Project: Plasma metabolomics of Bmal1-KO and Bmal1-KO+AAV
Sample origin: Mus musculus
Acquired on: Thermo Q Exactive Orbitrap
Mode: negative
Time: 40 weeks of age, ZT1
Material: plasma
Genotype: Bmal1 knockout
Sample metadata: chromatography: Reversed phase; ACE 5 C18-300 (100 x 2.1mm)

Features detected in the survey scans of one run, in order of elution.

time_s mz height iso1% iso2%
46 138.875 6.2e5 - -
46 826.368 5.8e5 - -
46 634.523 5.5e5 - -
46 476.621 5.0e5 - -
46 474.624 4.5e5 - -
46 792.424 4.5e5 - -
46 532.582 4.4e5 - -
46 830.365 4.3e5 - -
46 824.372 4.1e5 - -
46 676.508 3.9e5 - -
46 416.666 3.9e5 - -
46 678.504 3.7e5 - -
46 696.476 3.5e5 - -
46 406.683 3.3e5 - -
46 710.451 3.3e5 - -
46 806.399 3.2e5 - -
46 597.555 3.1e5 - -
46 269.979 3.1e5 - -
46 690.484 2.9e5 - -
46 708.457 2.8e5 - -
46 844.342 2.8e5 - -
46 650.497 2.6e5 - -
46 842.347 2.6e5 - -
46 632.526 2.5e5 - -
46 640.515 1.9e5 - -
46 398.695 6.1e5 - -
46 456.653 6.0e5 - -
46 534.580 5.4e5 - -
46 522.599 5.3e5 - -
46 692.481 5.1e5 - -
46 814.389 5.0e5 - -
46 694.479 5.0e5 - -
46 620.546 4.9e5 - -
46 506.626 4.8e5 - -
46 136.877 4.7e5 - -
46 464.641 4.7e5 - -
46 162.839 4.6e5 - -
46 536.577 4.5e5 - -
46 618.547 4.5e5 - -
46 274.988 4.2e5 - -
46 498.638 4.0e5 - -
46 566.580 3.9e5 - -
46 556.596 3.8e5 - -
46 638.516 3.7e5 - -
46 419.792 3.2e5 - -
46 652.494 2.8e5 - -
46 798.416 2.8e5 - -
46 680.500 2.5e5 - -
46 622.542 2.5e5 - -
46 199.936 2.4e5 - -
46 524.597 2.3e5 - -
46 348.724 2.3e5 - -
46 346.727 8.5e5 - -
46 440.679 7.3e5 - -
46 127.051 6.5e5 - -
46 272.991 6.2e5 - -
46 156.877 6.1e5 - -
46 448.667 6.0e5 - -
46 315.853 4.5e5 - -
46 332.750 4.4e5 - -
46 475.753 4.2e5 - -
46 418.663 3.8e5 - -
46 390.709 3.5e5 - -
46 607.642 2.8e5 - -
46 665.603 2.8e5 - -
46 508.623 2.4e5 - -
46 651.624 1.6e5 - -
46 901.430 1.3e5 - -
46 417.794 8.0e5 - -
46 473.755 6.7e5 - -
46 431.771 5.7e5 - -
46 413.799 5.7e5 - -
46 313.857 5.4e5 - -
46 371.815 5.0e5 - -
46 489.729 4.7e5 - -
46 322.931 4.2e5 - -
46 243.917 4.0e5 - -
46 79.956 3.7e5 - -
46 531.714 3.6e5 - -
46 533.711 3.6e5 - -
46 253.009 3.1e5 - -
46 471.759 3.0e5 - -
46 899.431 2.9e5 - -
46 429.774 2.8e5 - -
46 591.667 2.7e5 - -
46 612.725 2.3e5 - -
46 477.750 2.1e5 - -
46 146.059 1.3e5 - -
47 373.813 7.9e5 - -
47 378.893 7.0e5 - -
47 271.003 6.0e5 - -
47 434.855 5.4e5 - -
47 438.848 4.9e5 - -
47 433.768 4.3e5 - -
47 491.726 3.8e5 - -
47 233.043 3.5e5 - -
47 452.825 3.4e5 - -
47 547.688 3.3e5 - -
47 184.831 1.8e5 - -
47 394.867 1.6e5 - -
47 183.036 1.5e5 - -
47 436.851 7.3e5 - -
47 231.027 7.0e5 - -
47 197.940 7.0e5 - -
47 494.811 5.8e5 - -
47 249.019 5.1e5 - -
47 181.038 4.9e5 - -
47 211.001 4.5e5 - -
47 380.890 4.5e5 - -
47 255.897 4.4e5 - -
47 375.810 4.2e5 - -
47 492.813 3.7e5 - -
47 552.768 3.7e5 - -
47 346.923 3.6e5 - -
47 554.765 3.2e5 - -
47 450.828 2.0e5 - -
47 454.823 1.9e5 - -
47 570.741 1.8e5 - -
47 610.727 1.7e5 - -
47 199.019 8.0e5 - -
47 496.807 5.5e5 - -
47 301.877 5.3e5 - -
47 332.946 4.1e5 - -
47 334.911 3.6e5 - -
47 115.003 3.4e5 - -
47 276.953 2.0e5 - -
47 132.030 1.4e5 - -
47 178.044 1.3e5 - -
47 376.896 6.8e5 - -
47 510.785 3.6e5 - -
47 264.974 1.5e5 - -
47 281.003 8.6e5 - -
47 259.039 4.8e5 - -
47 189.004 3.9e5 - -
47 216.693 3.9e5 - -
47 133.014 3.4e5 - -
47 96.969 2.1e5 - -
47 336.909 2.1e5 - -
47 128.035 1.6e5 - -
47 214.701 8.6e5 - -
47 229.012 5.8e5 - -
47 286.060 5.6e5 - -
47 157.008 3.9e5 - -
47 209.030 3.8e5 - -
47 277.032 1.8e5 - -
47 157.014 1.7e5 - -
48 330.949 4.2e5 - -
48 173.009 4.1e5 - -
48 348.920 3.6e5 - -
48 182.834 3.4e5 - -
48 288.966 3.1e5 - -
48 187.038 5.8e5 - -
48 245.042 5.5e5 - -
48 105.019 3.2e5 - -
48 126.987 3.0e5 - -
48 512.780 1.6e5 - -
48 365.089 1.4e5 - -
48 103.003 6.9e5 - -
48 217.360 5.7e5 - -
48 182.950 5.5e5 - -
48 205.052 4.3e5 - -
48 547.169 4.3e5 - -
48 154.928 4.0e5 - -
48 390.709 3.0e5 - -
48 348.723 1.9e5 - -
48 275.054 2.3e5 - -
48 406.683 1.5e5 - -
48 552.767 1.5e5 - -
48 532.582 1.3e5 - -
48 578.561 5.9e5 - -
48 243.025 3.3e5 - -
49 562.587 5.7e5 - -
49 467.945 5.6e5 - -
49 462.645 5.1e5 - -
49 558.593 4.7e5 - -
49 199.969 4.6e5 - -
49 225.986 4.4e5 - -
49 425.064 3.6e5 - -
49 411.983 2.5e5 - -
49 692.481 2.5e5 - -
49 283.945 2.4e5 - -
49 828.366 1.3e5 - -
49 140.872 1.3e5 - -
49 792.426 1.2e5 - -
49 425.961 1.1e5 - -
49 71.013 8.6e5 - -
49 407.989 6.9e5 - -
49 576.564 6.8e5 - -
49 352.028 5.7e5 - -
49 500.634 5.3e5 - -
49 520.603 5.0e5 - -
49 810.396 3.3e5 - -
49 469.942 3.0e5 - -
49 580.559 2.9e5 - -
49 522.600 2.7e5 - -
49 694.479 2.5e5 - -
49 250.094 2.5e5 - -
49 536.578 2.4e5 - -
49 277.034 2.3e5 - -
49 189.034 1.1e5 - -
